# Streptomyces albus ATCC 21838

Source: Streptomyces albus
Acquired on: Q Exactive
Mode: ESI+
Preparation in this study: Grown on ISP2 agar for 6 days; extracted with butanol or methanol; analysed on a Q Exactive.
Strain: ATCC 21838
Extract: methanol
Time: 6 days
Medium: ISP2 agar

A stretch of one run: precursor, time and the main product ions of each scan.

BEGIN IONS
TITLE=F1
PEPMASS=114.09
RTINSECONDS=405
90.9482 33
91.0014 4
91.0578 2
96.0812 5
108.9586 2
114.0916 100
END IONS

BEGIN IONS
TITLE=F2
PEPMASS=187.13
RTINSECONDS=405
83.0861 15
84.9602 4
88.0220 100
109.1020 3
116.9519 17
117.9597 12
118.9675 15
119.9750 4
134.9621 5
187.1264 63
END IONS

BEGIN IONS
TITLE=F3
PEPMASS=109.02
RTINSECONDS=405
81.0339 4
81.0704 26
86.0069 100
95.0122 4
END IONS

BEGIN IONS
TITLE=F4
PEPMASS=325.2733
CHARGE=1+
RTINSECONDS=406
81.0705 67
83.0861 60
85.0288 5
93.0704 21
95.0860 70
97.0653 7
97.1016 50
107.0858 19
109.1017 35
111.1171 25
121.1011 42
123.1173 21
125.0959 6
135.1171 35
137.1322 6
139.1115 5
149.1321 12
163.1478 20
191.1790 5
214.2682 5
233.2262 10
251.2370 8
325.2732 100
END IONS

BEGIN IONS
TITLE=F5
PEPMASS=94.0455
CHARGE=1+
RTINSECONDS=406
80.0349 29
82.0144 100
91.0015 4
END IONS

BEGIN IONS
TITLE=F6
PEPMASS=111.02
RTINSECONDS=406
87.0045 10
88.0047 100
97.0099 30
END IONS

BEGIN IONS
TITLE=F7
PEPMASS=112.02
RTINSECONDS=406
88.0047 5
88.9529 4
89.0024 100
98.0076 34
END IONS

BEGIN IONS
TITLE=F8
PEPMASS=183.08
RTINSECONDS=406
85.1017 4
90.9482 7
95.0860 3
97.9691 4
105.0338 100
113.9639 87
130.9664 4
131.9743 15
141.9586 32
155.9747 12
159.9690 18
177.9561 7
183.0803 29
END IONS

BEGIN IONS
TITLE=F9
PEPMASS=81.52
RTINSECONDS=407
81.0175 95
81.0457 8
81.0705 100
END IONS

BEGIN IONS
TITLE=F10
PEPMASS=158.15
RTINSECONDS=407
102.0917 25
118.9945 1
143.0729 1
158.1538 100
END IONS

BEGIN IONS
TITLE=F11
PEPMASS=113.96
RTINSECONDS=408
90.9482 100
91.0013 13
91.0578 7
96.0813 15
97.0653 4
108.9583 5
113.9639 62
END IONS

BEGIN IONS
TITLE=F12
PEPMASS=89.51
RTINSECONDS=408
87.0045 100
END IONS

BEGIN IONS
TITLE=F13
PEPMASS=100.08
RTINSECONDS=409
82.0656 1
82.0738 1
83.0861 15
86.0041 1
88.0047 5
89.0024 10
97.0099 1
98.0078 4
100.0761 100
END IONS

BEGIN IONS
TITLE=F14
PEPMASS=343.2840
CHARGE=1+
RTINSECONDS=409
81.0705 88
83.0861 64
85.0653 3
85.1017 15
93.0704 23
95.0860 100
97.0654 22
97.1016 60
107.0859 31
109.1015 63
111.0807 12
111.1171 27
121.1013 97
123.1171 38
125.0964 10
125.1326 4
135.1169 87
137.1325 24
139.1119 9
149.1325 56
151.1484 17
153.1275 12
163.1480 30
167.1428 4
177.1638 25
191.1799 6
233.2263 67
251.2368 44
325.2734 63
END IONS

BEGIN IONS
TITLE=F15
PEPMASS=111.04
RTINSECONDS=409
87.0046 7
88.0047 100
97.0099 29
END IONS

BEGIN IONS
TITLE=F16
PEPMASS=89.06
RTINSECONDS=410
87.0046 100
END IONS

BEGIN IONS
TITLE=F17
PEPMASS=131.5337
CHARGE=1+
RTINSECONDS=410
86.0969 17
87.0045 8
88.0047 100
90.9038 20
97.0099 34
103.9558 5
113.9641 14
115.9643 28
116.9720 6
121.9662 25
END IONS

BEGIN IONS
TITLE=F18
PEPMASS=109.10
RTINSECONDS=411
81.0704 32
86.0069 100
109.1014 97
END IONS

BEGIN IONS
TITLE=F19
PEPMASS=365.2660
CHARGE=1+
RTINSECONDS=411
96.8980 3
98.8923 3
146.0980 3
241.8052 3
262.0390 3
279.1031 8
281.1189 36
283.1359 16
299.1296 23
301.1151 5
301.1461 92
319.1562 54
365.2651 100
END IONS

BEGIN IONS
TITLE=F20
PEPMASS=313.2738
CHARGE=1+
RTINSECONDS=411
81.0704 31
83.0861 27
85.0653 3
85.1017 31
91.0548 3
95.0859 59
97.1015 24
103.0758 5
109.1012 32
111.1167 4
115.9328 4
123.1173 20
137.1323 5
151.1491 3
188.0768 3
191.0872 3
221.2257 3
257.2471 18
275.3280 3
285.1745 3
313.2732 100
END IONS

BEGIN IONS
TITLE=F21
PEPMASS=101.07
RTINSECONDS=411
83.0497 100
84.0892 7
89.0024 42
90.0013 5
98.0077 5
101.0715 66
END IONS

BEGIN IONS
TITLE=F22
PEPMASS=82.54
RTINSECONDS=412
82.0141 100
82.1972 12
END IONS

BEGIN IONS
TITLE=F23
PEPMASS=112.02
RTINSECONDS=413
88.0046 6
89.0025 100
98.0077 29
END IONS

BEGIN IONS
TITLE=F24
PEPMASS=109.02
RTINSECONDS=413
81.0340 4
81.0705 29
86.0069 100
95.0120 4
END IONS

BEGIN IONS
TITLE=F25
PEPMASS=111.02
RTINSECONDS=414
87.0046 7
88.0047 100
97.0099 31
END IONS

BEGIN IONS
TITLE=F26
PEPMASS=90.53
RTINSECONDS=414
84.9462 8
87.0047 5
88.0047 100
END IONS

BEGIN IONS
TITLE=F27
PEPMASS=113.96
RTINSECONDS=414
90.9481 100
91.0014 12
96.0813 13
108.9586 7
113.9639 63
END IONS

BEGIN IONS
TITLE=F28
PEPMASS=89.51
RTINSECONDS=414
87.0046 100
END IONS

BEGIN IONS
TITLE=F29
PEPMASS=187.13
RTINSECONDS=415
83.0860 19
88.0220 100
105.0483 4
109.1015 5
111.0444 4
116.0027 4
116.9520 22
117.9158 3
117.9596 7
118.9676 7
119.9752 4
123.8921 4
134.9618 3
142.0687 4
163.9648 3
182.0452 3
187.1264 63
END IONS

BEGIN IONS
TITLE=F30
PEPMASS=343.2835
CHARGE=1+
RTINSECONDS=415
81.0704 64
83.0861 49
85.1016 6
93.0702 20
95.0860 100
97.0651 17
97.1017 50
107.0859 34
109.1016 44
111.0808 8
111.1169 25
121.1013 85
123.1171 27
125.0963 4
135.1168 85
137.1223 4
137.1323 27
139.1120 6
149.1320 40
151.1481 17
163.0751 5
163.1477 29
177.1636 22
195.1743 4
233.2260 72
251.2127 5
251.2364 42
325.2730 49
END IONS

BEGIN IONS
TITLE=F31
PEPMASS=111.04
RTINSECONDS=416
87.0045 5
88.0047 100
97.0099 28
END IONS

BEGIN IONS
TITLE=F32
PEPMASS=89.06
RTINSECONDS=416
87.0045 100
END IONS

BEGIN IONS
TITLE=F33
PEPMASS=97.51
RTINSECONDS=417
86.0069 100
88.9529 11
END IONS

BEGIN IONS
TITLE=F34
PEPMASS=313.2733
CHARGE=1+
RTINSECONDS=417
81.0704 31
83.0861 27
85.1017 32
89.0601 5
95.0859 54
97.1015 18
103.0757 5
109.1014 30
111.1171 8
123.1168 17
125.1323 2
137.1323 7
151.1478 3
257.2472 15
313.2732 100
END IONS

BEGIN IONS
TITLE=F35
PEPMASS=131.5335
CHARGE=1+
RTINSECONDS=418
86.0970 14
87.0046 9
88.0047 100
90.9036 16
97.0099 30
113.9637 9
115.9643 30
116.9722 6
121.9662 23
END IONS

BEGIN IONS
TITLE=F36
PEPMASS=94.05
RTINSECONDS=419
80.0347 37
82.0143 100
END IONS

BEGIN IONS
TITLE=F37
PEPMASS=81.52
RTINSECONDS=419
81.0175 100
81.0454 7
81.0534 24
81.0704 93
END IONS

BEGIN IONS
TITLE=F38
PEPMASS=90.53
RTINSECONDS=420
84.9461 8
87.0045 5
88.0047 100
END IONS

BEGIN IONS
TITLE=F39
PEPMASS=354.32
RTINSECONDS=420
83.0861 4
85.1015 3
89.0422 4
93.0371 45
95.0164 90
97.1014 13
99.0629 13
107.0527 15
111.1168 5
113.0783 6
117.0731 92
121.0680 7
131.0886 100
135.0836 18
145.1042 12
147.0835 22
149.0990 5
163.1146 5
295.2817 3
313.2917 21
331.3021 6
341.8554 3
END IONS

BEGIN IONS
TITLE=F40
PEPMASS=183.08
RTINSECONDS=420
88.9325 4
90.9481 6
97.9693 5
105.0338 100
113.9639 96
130.9664 4
131.9742 16
141.9586 41
155.9745 13
159.9691 18
177.9560 6
183.0803 26
END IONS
